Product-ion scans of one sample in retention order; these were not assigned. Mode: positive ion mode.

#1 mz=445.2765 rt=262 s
445.276 (100), 443.260 (7), 440.702 (1), 439.472 (1), 427.247 (1), 425.310 (1), 387.226 (1), 386.091 (1), 381.178 (2), 375.198 (1), 345.057 (4), 329.158 (1), 326.175 (1), 308.117 (2), 302.100 (2), 285.171 (2), 285.104 (2), 230.126 (2), 226.010 (2), 219.088 (1), 195.110 (1), 183.118 (2), 181.035 (1), 175.135 (1), 171.020 (2), 149.048 (2), 117.089 (3), 87.043 (2)

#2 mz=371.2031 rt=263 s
371.204 (100), 369.199 (10), 360.058 (7), 351.214 (8), 343.422 (4), 341.209 (7), 311.179 (6), 311.063 (7), 310.133 (6), 293.981 (4), 292.093 (6), 291.114 (4), 271.050 (5), 237.053 (6), 216.122 (9), 210.046 (6), 197.054 (6), 175.037 (11), 135.117 (4), 115.038 (4), 84.084 (7)

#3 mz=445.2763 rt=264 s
445.276 (100), 443.262 (4), 442.912 (2), 414.922 (2), 405.037 (2), 403.145 (2), 390.181 (3), 389.129 (3), 389.078 (2), 379.099 (2), 370.881 (3), 342.066 (1), 337.105 (1), 333.282 (1), 305.153 (1), 293.133 (3), 285.085 (2), 269.083 (2), 264.069 (2), 257.172 (2), 235.024 (2), 224.993 (3), 215.123 (2), 187.145 (3), 117.091 (2), 89.058 (3)

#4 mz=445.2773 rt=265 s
445.275 (100), 443.266 (6), 441.239 (4), 425.285 (4), 416.654 (5), 413.122 (3), 408.152 (3), 394.124 (3), 389.181 (2), 381.246 (3), 341.083 (3), 337.868 (5), 331.017 (3), 330.067 (3), 329.220 (3), 315.174 (3), 296.180 (4), 294.109 (5), 290.153 (4), 279.116 (3), 267.120 (3), 265.166 (4), 251.042 (3), 235.130 (3), 234.180 (2), 227.101 (4), 220.053 (4), 215.109 (4), 201.139 (6), 169.044 (3), 155.147 (5), 154.001 (4), 136.956 (4), 135.117 (3), 133.096 (3), 109.104 (3)

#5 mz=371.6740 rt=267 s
371.675 (100), 369.230 (3), 364.679 (3), 362.678 (2), 349.673 (4), 348.676 (2), 343.100 (3), 341.153 (3), 340.654 (8), 328.659 (2), 328.152 (5), 326.658 (9), 321.178 (3), 320.142 (2), 302.919 (2), 301.134 (2), 286.119 (4), 284.109 (2), 282.062 (2), 278.130 (2), 274.107 (2), 267.120 (2), 250.122 (4), 245.112 (2), 242.039 (3), 239.117 (2), 231.085 (3), 228.089 (2), 207.094 (2), 199.131 (3), 185.062 (2), 174.073 (2), 154.017 (2), 149.021 (3)

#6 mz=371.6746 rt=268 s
371.673 (100), 363.177 (4), 362.669 (6), 359.083 (4), 348.672 (5), 345.054 (4), 344.177 (6), 343.079 (27), 340.652 (14), 331.651 (5), 329.666 (4), 327.051 (4), 326.650 (4), 320.137 (4), 320.052 (5), 314.893 (4), 314.174 (6), 313.039 (4), 310.130 (5), 301.133 (5), 300.124 (6), 285.126 (6), 272.056 (4), 269.108 (6), 267.159 (4), 262.137 (4), 262.060 (5), 257.109 (4), 237.066 (4), 225.092 (6), 221.116 (6), 206.071 (4), 195.058 (5), 179.110 (4), 159.119 (4), 139.073 (7)

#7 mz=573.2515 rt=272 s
573.246 (100), 571.329 (4), 571.241 (14), 570.309 (12), 570.246 (5), 565.918 (5), 560.403 (4), 559.099 (8), 558.390 (6), 549.279 (5), 526.975 (11), 491.142 (8), 475.246 (5), 473.924 (5), 452.240 (5), 437.121 (6), 412.166 (3), 395.106 (7), 371.109 (6), 338.100 (7), 328.153 (6), 317.241 (5), 302.124 (11), 288.909 (8), 282.888 (5), 249.938 (9), 247.083 (5), 241.193 (6), 229.917 (9), 213.131 (11), 182.128 (5), 151.109 (10), 141.086 (6), 133.089 (5)

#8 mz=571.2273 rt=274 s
571.228 (100), 569.300 (3), 527.230 (1), 324.177 (7), 323.173 (21), 201.121 (1), 183.116 (1), 177.126 (5), 160.120 (2), 159.116 (25), 147.054 (4), 127.038 (2), 118.072 (1), 117.069 (11)

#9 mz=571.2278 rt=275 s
571.228 (100), 569.291 (13), 549.194 (1), 527.239 (2), 526.501 (2), 445.198 (1), 439.826 (1), 404.473 (1), 389.158 (2), 324.176 (7), 323.174 (22), 323.114 (1), 305.163 (2), 251.113 (1), 249.065 (2), 201.127 (1), 183.075 (1), 177.124 (13), 160.121 (2), 159.116 (24), 159.029 (2), 147.055 (3), 145.048 (1), 131.085 (1), 127.040 (2), 118.072 (2), 117.069 (7), 115.051 (1), 109.027 (2), 105.069 (2), 85.030 (1), 81.032 (2)

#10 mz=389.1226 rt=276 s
389.126 (100), 387.239 (8), 365.347 (11), 362.221 (5), 360.077 (6), 359.070 (71), 359.023 (5), 344.058 (19), 341.987 (6), 341.059 (12), 331.074 (10), 329.064 (9), 320.944 (6), 298.051 (5), 297.070 (8), 287.045 (8), 272.064 (8), 242.084 (7), 233.027 (6), 223.068 (8), 183.036 (14), 177.065 (6), 174.023 (6), 85.074 (10)

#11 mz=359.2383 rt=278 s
359.237 (100), 357.233 (8), 323.047 (8), 319.062 (7), 300.268 (16), 290.015 (6), 254.941 (6), 246.986 (8), 235.141 (14)

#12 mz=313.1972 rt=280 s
313.196 (100), 311.217 (6), 311.175 (18), 295.122 (9), 284.116 (11), 271.980 (8), 268.177 (10), 265.089 (10), 261.076 (10), 224.071 (5), 223.069 (9), 219.089 (7), 199.142 (10), 183.103 (14), 176.936 (8), 150.060 (8), 149.059 (10), 149.009 (6), 133.998 (12), 121.065 (9), 97.027 (5), 90.056 (7), 85.965 (8)

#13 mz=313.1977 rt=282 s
313.196 (100), 311.191 (4), 309.369 (3), 306.993 (2), 294.240 (4), 290.908 (3), 278.180 (4), 273.158 (5), 263.010 (4), 261.066 (4), 251.258 (5), 251.045 (3), 242.073 (5), 214.957 (3), 214.110 (4), 194.037 (3), 183.106 (4), 149.062 (6), 145.050 (9), 89.057 (5)

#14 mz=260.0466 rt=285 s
260.046 (52), 252.029 (8), 243.003 (10), 228.029 (9), 227.037 (39), 226.041 (46), 225.041 (100), 224.992 (6), 224.063 (63), 223.064 (38), 209.011 (15), 207.032 (6), 196.032 (9), 195.033 (50), 187.025 (5), 186.027 (21), 168.988 (4), 167.028 (7), 151.027 (5), 148.996 (4)

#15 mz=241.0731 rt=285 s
227.018 (18), 226.040 (26), 225.042 (100), 224.061 (25), 223.063 (78), 214.989 (4), 209.017 (7), 208.030 (9), 207.035 (7), 191.997 (5), 145.123 (4)

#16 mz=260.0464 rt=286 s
260.044 (42), 248.942 (5), 233.051 (6), 228.046 (13), 228.021 (27), 227.037 (44), 226.042 (53), 225.041 (67), 224.991 (6), 224.095 (10), 224.063 (100), 223.063 (52), 211.026 (5), 211.005 (9), 209.015 (14), 208.059 (8), 208.033 (9), 207.176 (5), 207.047 (5), 197.038 (5), 196.034 (7), 195.034 (39), 187.027 (12), 186.029 (26), 185.014 (5), 169.983 (5), 168.981 (5), 167.058 (5), 167.027 (5), 167.001 (7), 160.014 (5), 158.026 (13), 151.028 (7), 149.097 (5), 130.961 (7), 93.037 (5)

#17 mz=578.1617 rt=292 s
578.166 (100), 564.143 (7), 536.731 (6), 531.367 (7), 434.053 (8), 421.089 (7), 399.041 (8), 395.084 (16), 394.105 (7), 389.072 (6), 388.079 (7), 388.046 (11), 386.088 (34), 385.095 (6), 384.053 (7), 380.059 (13), 379.078 (7), 376.170 (8), 371.067 (68), 362.050 (8), 358.094 (6), 357.024 (7), 356.065 (8), 349.233 (9), 303.200 (6), 299.034 (7), 275.033 (6), 260.207 (8), 255.161 (8), 202.162 (8), 189.031 (7), 183.080 (6), 173.047 (9), 165.986 (8), 133.098 (6), 109.101 (6)

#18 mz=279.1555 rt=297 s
275.298 (40), 267.003 (37), 260.048 (95), 255.001 (30), 251.081 (70), 241.075 (49), 233.087 (74), 202.924 (40), 201.046 (56), 197.029 (74), 181.034 (100), 171.016 (72), 164.083 (60), 163.024 (37), 144.890 (47), 123.116 (79)

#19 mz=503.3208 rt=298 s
503.318 (100), 501.745 (3), 501.698 (2), 501.587 (3), 501.302 (5), 501.173 (2), 497.118 (1), 489.246 (3), 476.054 (2), 455.156 (3), 440.065 (2), 436.052 (2), 419.051 (2), 417.669 (3), 416.058 (4), 409.988 (2), 409.120 (3), 408.050 (2), 403.099 (2), 379.168 (4), 374.155 (3), 358.151 (2), 329.109 (3), 313.128 (3), 298.238 (2), 279.979 (2), 273.092 (2), 247.133 (3), 235.171 (4), 233.167 (4), 213.111 (2), 175.141 (2), 172.138 (1), 127.038 (3), 117.085 (2), 107.072 (2)

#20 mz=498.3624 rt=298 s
498.361 (100), 495.212 (11), 492.918 (6), 484.360 (7), 483.362 (11), 454.256 (11), 398.060 (9), 354.190 (10), 350.205 (7), 349.273 (7), 347.238 (9), 329.069 (6), 317.072 (13), 314.262 (15), 300.928 (8), 291.216 (23), 280.117 (8), 279.294 (6), 271.031 (12), 263.083 (14), 255.062 (9), 251.165 (9), 241.192 (9), 233.166 (18), 209.969 (8), 175.132 (30), 163.117 (11), 148.988 (8), 137.095 (9), 118.092 (11), 117.090 (73), 115.083 (17), 115.053 (7), 99.089 (14), 98.067 (8), 83.012 (8)

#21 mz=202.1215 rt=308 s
202.122 (100), 193.116 (10), 187.085 (9), 183.171 (8), 178.966 (7), 177.975 (11), 174.039 (6), 173.081 (7), 172.955 (11), 170.036 (12), 163.090 (11), 161.088 (17), 159.970 (14), 158.046 (11), 156.009 (7), 155.967 (6), 142.060 (5), 139.991 (15), 129.060 (12), 127.035 (13), 125.126 (11), 118.925 (11), 87.072 (11), 82.065 (9)

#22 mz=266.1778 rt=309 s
266.181 (24), 236.956 (5), 235.155 (13), 234.169 (10), 234.143 (8), 225.975 (8), 225.063 (7), 225.036 (7), 222.118 (5), 221.027 (5), 211.131 (6), 204.127 (7), 202.120 (100), 200.002 (7), 198.038 (6), 193.117 (27), 190.104 (10), 187.032 (7), 185.991 (7), 180.033 (7), 179.073 (5), 177.043 (7), 177.006 (6), 162.095 (9), 161.080 (10), 158.026 (9), 154.079 (6), 138.065 (15), 138.019 (8), 135.003 (7), 130.995 (4), 129.062 (10), 128.058 (14), 120.058 (7), 115.036 (7)

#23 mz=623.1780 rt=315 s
623.177 (100), 616.169 (9), 615.662 (13), 608.654 (13), 604.411 (8), 594.127 (25), 593.620 (13), 576.303 (10), 555.190 (9), 425.119 (10), 424.105 (8), 421.399 (8), 418.032 (9), 416.095 (22), 414.849 (10), 409.082 (9), 403.124 (8), 402.317 (8), 402.071 (17), 401.068 (41), 400.103 (9), 400.073 (14), 395.069 (9), 392.068 (12), 391.829 (10), 371.043 (10), 362.065 (9), 302.057 (9), 301.016 (10), 285.079 (9), 229.008 (9), 214.051 (9), 199.003 (8), 175.075 (11), 115.042 (14), 90.069 (8)

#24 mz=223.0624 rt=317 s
223.063 (100), 219.043 (13), 209.016 (21), 207.029 (15), 190.988 (11), 182.953 (8), 177.049 (19), 177.032 (9), 166.093 (12), 149.023 (8), 107.084 (8)

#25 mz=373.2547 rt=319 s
373.253 (100), 371.238 (9), 356.071 (2), 347.963 (2), 346.059 (2), 345.054 (16), 340.095 (2), 340.054 (2), 339.084 (3), 328.940 (1), 327.055 (7), 317.070 (2), 316.980 (1), 315.214 (3), 315.056 (2), 313.160 (1), 308.950 (2), 302.004 (3), 286.090 (3), 285.020 (2), 279.699 (3), 277.173 (1), 276.055 (2), 232.872 (2), 197.006 (4), 183.965 (3), 169.992 (2), 169.003 (2), 166.091 (3)

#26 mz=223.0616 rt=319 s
223.059 (100), 215.908 (12), 212.094 (15), 211.010 (15), 210.028 (9), 210.004 (12), 209.011 (54), 197.976 (14), 191.002 (31), 186.052 (31), 177.054 (33), 169.979 (21), 168.026 (16), 158.022 (15), 150.117 (11), 149.023 (14), 137.009 (15), 133.017 (15), 118.062 (25)

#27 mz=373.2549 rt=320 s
373.254 (100), 371.232 (7), 371.125 (7), 351.163 (14), 343.092 (7), 342.068 (8), 342.022 (8), 341.060 (8), 327.085 (6), 327.056 (12), 325.036 (12), 317.068 (6), 291.118 (8), 290.111 (11), 284.005 (5), 232.910 (7), 211.019 (6), 197.006 (22)

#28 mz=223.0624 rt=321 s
223.060 (100), 211.000 (9), 210.915 (11), 209.009 (44), 208.976 (8), 208.032 (12), 207.211 (6), 207.033 (33), 201.991 (10), 199.991 (11), 198.981 (9), 195.018 (11), 193.008 (17), 191.004 (22), 178.091 (10), 177.053 (10), 176.991 (8), 164.985 (10), 158.020 (15), 149.020 (10)

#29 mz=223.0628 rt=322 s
223.061 (100), 210.017 (24), 209.907 (18), 209.028 (39), 209.012 (28), 207.045 (11), 192.002 (13), 190.994 (36), 187.969 (17), 178.964 (14), 167.024 (11), 165.091 (14)

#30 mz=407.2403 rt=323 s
407.239 (100), 405.221 (3), 405.146 (3), 404.133 (3), 391.013 (5), 389.123 (3), 387.195 (3), 375.095 (3), 371.242 (6), 367.209 (3), 367.086 (5), 366.082 (4), 341.079 (5), 329.055 (3), 324.781 (8), 309.229 (3), 287.116 (3), 281.163 (3), 260.056 (4), 232.961 (5), 212.823 (4), 207.095 (4), 201.022 (3), 171.121 (6), 89.060 (4)

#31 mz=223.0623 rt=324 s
223.062 (100), 214.994 (28), 213.908 (25), 209.026 (17), 209.003 (10), 199.942 (32), 195.989 (29), 190.995 (17), 189.017 (16), 180.974 (20), 177.052 (17), 169.032 (16), 162.133 (26), 149.034 (24), 121.032 (17), 108.913 (25)

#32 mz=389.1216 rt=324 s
389.122 (100), 379.034 (4), 374.097 (5), 373.084 (6), 366.168 (4), 359.068 (5), 356.272 (4), 356.082 (13), 355.080 (3), 343.105 (5), 341.058 (7), 332.079 (3), 331.083 (26), 328.093 (5), 327.075 (8), 326.039 (4), 316.062 (4), 315.086 (4), 314.065 (5), 313.894 (4), 313.069 (11), 299.101 (6), 286.951 (3), 273.039 (5), 271.175 (4), 259.186 (4), 258.954 (3), 237.052 (3), 220.926 (3), 199.077 (5), 165.056 (3), 149.012 (8), 145.057 (5), 139.088 (9), 135.036 (3), 84.081 (4)

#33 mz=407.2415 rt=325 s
407.238 (100), 405.258 (8), 405.221 (11), 405.151 (4), 391.211 (4), 376.088 (6), 372.981 (5), 365.162 (5), 365.098 (4), 353.725 (3), 352.244 (5), 348.984 (3), 346.981 (6), 333.015 (10), 331.934 (3), 325.139 (3), 317.157 (3), 316.147 (6), 267.237 (7), 267.157 (6), 261.070 (7), 231.154 (6), 226.921 (4), 216.922 (5), 203.936 (3), 190.895 (4), 145.115 (7)

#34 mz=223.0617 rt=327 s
223.065 (100), 216.989 (16), 212.988 (35), 208.015 (18), 207.027 (19), 200.970 (18), 196.972 (21), 195.023 (19), 194.121 (23), 191.004 (17), 189.011 (10), 180.973 (14), 152.017 (18), 151.096 (23), 149.020 (41), 118.906 (21)

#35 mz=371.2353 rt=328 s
371.240 (100), 360.081 (6), 343.087 (6), 326.983 (8), 316.015 (5), 311.100 (7), 266.017 (6), 263.013 (9), 233.079 (6), 177.134 (8), 130.989 (7), 122.058 (8)

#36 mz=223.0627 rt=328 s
223.062 (100), 210.008 (11), 209.010 (64), 208.983 (34), 207.034 (14), 182.955 (18), 178.969 (25), 159.964 (50), 159.936 (20), 150.026 (28), 134.002 (23)

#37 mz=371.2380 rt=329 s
371.241 (100), 369.216 (10), 360.076 (5), 337.083 (17), 329.110 (7), 314.871 (5), 314.079 (7), 309.125 (5), 308.932 (6), 275.189 (6), 275.035 (7), 264.920 (7), 263.202 (7), 237.087 (10), 206.984 (7), 201.055 (5), 198.984 (11), 177.051 (6), 175.118 (10), 164.072 (10), 151.089 (7), 134.062 (10)

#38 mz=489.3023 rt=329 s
489.299 (100), 487.717 (10), 487.223 (15), 486.728 (8), 481.311 (11), 471.390 (8), 471.343 (15), 471.303 (10), 471.276 (11), 457.772 (10), 439.187 (10), 429.281 (16), 420.974 (19), 418.004 (11), 417.718 (11), 406.929 (9), 406.794 (9), 401.002 (15), 385.188 (13), 378.979 (9), 377.949 (7), 371.256 (9), 368.165 (9), 366.168 (12), 362.949 (13), 357.227 (8), 345.185 (8), 299.130 (11), 277.217 (14), 275.091 (7), 259.138 (8), 199.110 (12), 161.092 (12), 149.099 (9), 134.087 (10), 93.075 (11)

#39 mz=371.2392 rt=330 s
371.241 (100), 305.835 (6), 278.066 (6), 243.096 (4), 227.091 (7), 214.889 (5), 173.137 (8)

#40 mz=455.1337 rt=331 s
455.135 (100), 453.254 (19), 452.282 (10), 440.887 (9), 427.070 (13), 426.090 (10), 425.522 (12), 425.075 (26), 424.163 (9), 424.005 (12), 423.100 (6), 415.225 (9), 411.103 (5), 399.103 (13), 396.045 (9), 389.160 (5), 382.963 (9), 357.836 (5), 354.985 (15), 349.115 (7), 340.675 (9), 336.949 (8), 335.021 (8), 329.944 (8), 326.846 (9), 314.133 (10), 293.116 (12), 286.877 (8), 270.043 (8), 263.198 (10), 135.076 (14), 133.087 (9), 118.081 (12), 86.057 (10)

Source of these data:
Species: Citrus sinensis
Mass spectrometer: maXis 4G
Sample: extract: ethanol (100%); material: leaf
Study: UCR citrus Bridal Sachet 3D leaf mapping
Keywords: citrus, orange, HLB, greening, leaf
Accession: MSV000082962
